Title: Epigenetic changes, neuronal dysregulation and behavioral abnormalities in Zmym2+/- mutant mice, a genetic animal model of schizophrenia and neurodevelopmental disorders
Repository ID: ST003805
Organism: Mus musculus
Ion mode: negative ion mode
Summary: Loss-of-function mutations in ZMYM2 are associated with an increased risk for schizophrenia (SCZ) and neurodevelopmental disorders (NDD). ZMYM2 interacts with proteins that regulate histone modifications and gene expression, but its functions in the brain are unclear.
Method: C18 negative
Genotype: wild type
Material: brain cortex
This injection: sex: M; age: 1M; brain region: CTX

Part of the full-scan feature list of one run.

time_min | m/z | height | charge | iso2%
0.79 | 436.108 | 6.8e5 | - | -
0.79 | 403.111 | 6.8e5 | - | -
0.79 | 265.020 | 5.9e5 | - | -
0.79 | 219.014 | 3.8e5 | - | -
0.80 | 441.089 | 2.5e6 | - | -
0.80 | 406.019 | 1.7e6 | - | -
0.80 | 108.020 | 1.5e6 | - | -
0.80 | 509.050 | 1.3e6 | - | -
0.80 | 387.085 | 1.1e6 | - | -
0.80 | 152.002 | 1.0e6 | - | -
0.80 | 334.045 | 9.8e5 | - | -
0.80 | 536.067 | 9.6e5 | - | -
0.80 | 136.028 | 8.2e5 | - | -
0.80 | 236.023 | 7.6e5 | - | -
0.80 | 283.068 | 5.8e5 | - | -
0.80 | 152.023 | 4.9e5 | - | -
0.80 | 499.111 | 4.4e5 | - | -
0.80 | 278.056 | 4.2e5 | - | -
0.80 | 238.891 | 3.5e5 | - | -
0.80 | 560.139 | 2.6e6 | 1 | -
0.80 | 795.183 | 2.6e6 | - | -
0.80 | 335.042 | 2.3e6 | - | -
0.80 | 380.061 | 2.2e6 | - | -
0.80 | 258.038 | 2.1e6 | - | -
0.80 | 435.054 | 1.9e6 | - | -
0.80 | 503.091 | 1.8e6 | - | -
0.80 | 321.063 | 1.6e6 | - | -
0.80 | 243.966 | 1.6e6 | - | -
0.80 | 409.080 | 1.4e6 | - | -
0.80 | 281.051 | 1.4e6 | - | -
0.80 | 428.097 | 1.2e6 | - | -
0.80 | 385.069 | 1.2e6 | - | -
0.80 | 349.055 | 1.1e6 | - | -
0.80 | 414.047 | 9.6e5 | - | -
0.80 | 566.104 | 9.5e5 | - | -
0.80 | 263.040 | 7.9e5 | - | -
0.80 | 92.025 | 5.6e5 | - | -
0.80 | 444.057 | 4.8e5 | - | -
0.80 | 189.004 | 4.7e5 | - | -
0.80 | 72.993 | 4.7e5 | - | -
0.80 | 328.931 | 4.6e5 | - | -
0.80 | 83.013 | 4.1e5 | - | -
0.80 | 463.027 | 2.3e6 | - | -
0.80 | 731.107 | 2.3e6 | - | -
0.80 | 249.003 | 1.9e6 | - | -
0.80 | 317.031 | 1.8e6 | - | -
0.80 | 253.049 | 1.5e6 | - | -
0.80 | 71.013 | 1.5e6 | - | -
0.80 | 644.065 | 1.4e6 | - | -
0.80 | 467.085 | 1.4e6 | - | -
0.80 | 232.051 | 1.3e6 | - | -
0.80 | 233.007 | 1.3e6 | - | -
0.80 | 444.032 | 1.2e6 | - | -
0.80 | 124.988 | 1.0e6 | - | -
0.80 | 291.053 | 9.0e5 | - | -
0.80 | 354.026 | 8.8e5 | - | -
0.80 | 237.988 | 7.4e5 | - | -
0.80 | 170.045 | 6.4e5 | - | -
0.80 | 350.072 | 5.1e5 | - | -
0.80 | 375.037 | 4.6e5 | - | -
0.81 | 443.074 | 2.2e6 | - | -
0.81 | 482.013 | 2.0e6 | - | -
0.81 | 417.937 | 1.9e6 | - | -
0.81 | 111.020 | 1.9e6 | - | -
0.81 | 579.989 | 1.8e6 | - | -
0.81 | 319.960 | 1.7e6 | - | -
0.81 | 276.040 | 1.6e6 | - | -
0.81 | 239.034 | 1.2e6 | - | -
0.81 | 273.001 | 1.2e6 | - | -
0.81 | 364.057 | 1.0e6 | - | -
0.81 | 332.030 | 9.9e5 | - | -
0.81 | 515.914 | 7.9e5 | - | -
0.81 | 203.037 | 6.9e5 | - | -
0.81 | 105.019 | 6.1e5 | - | -
0.81 | 483.146 | 5.7e5 | - | -
0.81 | 504.052 | 1.9e6 | - | -
0.81 | 112.040 | 1.7e6 | - | -
0.81 | 362.050 | 1.6e6 | - | -
0.81 | 476.092 | 1.4e6 | - | -
0.81 | 205.035 | 1.2e6 | - | -
0.81 | 223.001 | 1.1e6 | - | -
0.81 | 363.036 | 1.1e6 | - | -
0.81 | 290.087 | 1.1e6 | - | -
0.81 | 593.088 | 1.1e6 | - | -
0.81 | 390.036 | 1.1e6 | - | -
0.81 | 666.104 | 9.0e5 | - | -
0.81 | 388.065 | 8.5e5 | - | -
0.81 | 602.027 | 8.2e5 | - | -
0.81 | 167.997 | 7.5e5 | - | -
0.81 | 307.048 | 7.4e5 | - | -
0.81 | 507.887 | 6.8e5 | - | -
0.81 | 273.966 | 6.6e5 | - | -
0.81 | 658.979 | 5.6e5 | - | -
0.81 | 426.908 | 5.0e5 | - | -
0.81 | 475.988 | 4.9e5 | - | -
0.81 | 238.977 | 4.8e5 | - | -
0.81 | 247.026 | 4.3e5 | - | -
0.82 | 188.056 | 2.7e6 | - | -
0.82 | 163.024 | 2.5e6 | - | -
0.82 | 296.982 | 2.5e6 | - | -
